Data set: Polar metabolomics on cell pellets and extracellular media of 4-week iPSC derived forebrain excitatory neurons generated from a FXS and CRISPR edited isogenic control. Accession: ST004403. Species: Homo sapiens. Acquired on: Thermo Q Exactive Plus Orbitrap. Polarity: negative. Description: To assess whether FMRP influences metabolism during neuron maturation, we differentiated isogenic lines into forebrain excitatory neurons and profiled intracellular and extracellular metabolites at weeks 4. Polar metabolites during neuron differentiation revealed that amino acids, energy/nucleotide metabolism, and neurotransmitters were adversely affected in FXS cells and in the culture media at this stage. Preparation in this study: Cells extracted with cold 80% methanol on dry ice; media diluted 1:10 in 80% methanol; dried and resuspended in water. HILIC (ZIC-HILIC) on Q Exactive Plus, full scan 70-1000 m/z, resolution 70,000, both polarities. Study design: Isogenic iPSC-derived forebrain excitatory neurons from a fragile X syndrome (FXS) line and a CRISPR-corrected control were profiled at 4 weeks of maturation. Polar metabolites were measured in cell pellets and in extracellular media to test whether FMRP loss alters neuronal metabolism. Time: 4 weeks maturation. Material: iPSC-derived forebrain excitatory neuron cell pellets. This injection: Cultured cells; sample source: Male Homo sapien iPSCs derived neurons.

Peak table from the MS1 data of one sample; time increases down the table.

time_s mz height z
902 210.078 2.7e5 -
902 228.089 2.5e5 -
902 213.089 2.4e5 -
902 89.013 2.4e5 -
902 158.035 2.3e5 -
902 196.062 2.3e5 -
902 161.082 2.3e5 -
902 203.093 2.2e5 -
902 200.057 2.1e5 -
902 221.104 2.0e5 -
902 174.078 2.0e5 -
902 225.089 1.9e5 -
902 156.056 1.9e5 -
902 177.041 1.9e5 -
902 160.062 1.9e5 -
902 142.040 1.8e5 -
902 204.089 1.8e5 -
902 159.030 1.8e5 -
902 165.077 1.7e5 -
902 158.071 1.7e5 -
902 190.062 1.6e5 -
902 191.093 1.6e5 -
902 226.073 1.5e5 -
902 232.084 1.5e5 -
902 149.035 1.4e5 -
902 212.094 1.4e5 -
902 230.105 1.4e5 -
902 241.084 1.3e5 -
902 230.068 1.3e5 -
902 229.084 1.3e5 -
902 220.084 1.3e5 -
902 255.100 1.3e5 -
902 269.116 1.2e5 -
902 240.089 1.2e5 -
902 243.100 1.2e5 -
902 244.084 1.2e5 -
902 237.089 1.2e5 -
902 242.105 1.2e5 -
902 234.100 1.1e5 -
902 239.105 1.0e5 -
902 258.100 1.0e5 -
902 155.045 9.8e4 -
902 224.094 9.8e4 -
902 267.100 9.1e4 -
902 253.085 9.1e4 -
902 246.100 8.6e4 -
902 257.116 8.1e4 -
902 165.066 8.0e4 -
908 228.089 8.2e4 -
912 131.035 2.3e5 -
917 406.903 1.1e5 -
918 131.035 2.2e5 -
918 250.948 9.2e4 -
920 74.992 2.3e5 -
924 136.051 2.6e5 -
924 131.035 2.0e5 -
924 114.018 9.6e4 -
928 82.029 3.5e5 -
933 328.926 1.2e5 -
934 136.051 2.3e5 -
936 114.018 9.2e4 -
939 100.984 2.5e5 -
940 91.029 4.7e5 -
940 136.051 3.2e5 -
940 131.035 2.4e5 -
944 131.035 1.6e5 -
950 116.071 4.4e5 1
952 91.029 4.4e5 1
952 136.051 2.7e5 -
952 180.957 2.1e5 -
953 100.984 3.2e5 -
953 114.018 9.7e4 -
955 131.035 1.4e5 -
955 246.930 1.4e5 -
955 286.923 1.0e5 -
959 91.029 5.3e5 -
959 136.051 3.2e5 -
966 74.023 3.4e5 -
969 91.029 6.5e5 -
969 131.035 3.8e5 -
971 117.928 3.5e5 -
974 178.933 7.9e4 -
979 196.903 1.2e5 -
979 350.871 9.1e4 -
980 272.884 2.5e5 -
981 136.051 4.5e5 -
981 244.906 1.2e5 -
981 310.878 8.4e4 -
982 352.895 8.2e4 -
985 416.842 8.0e4 -
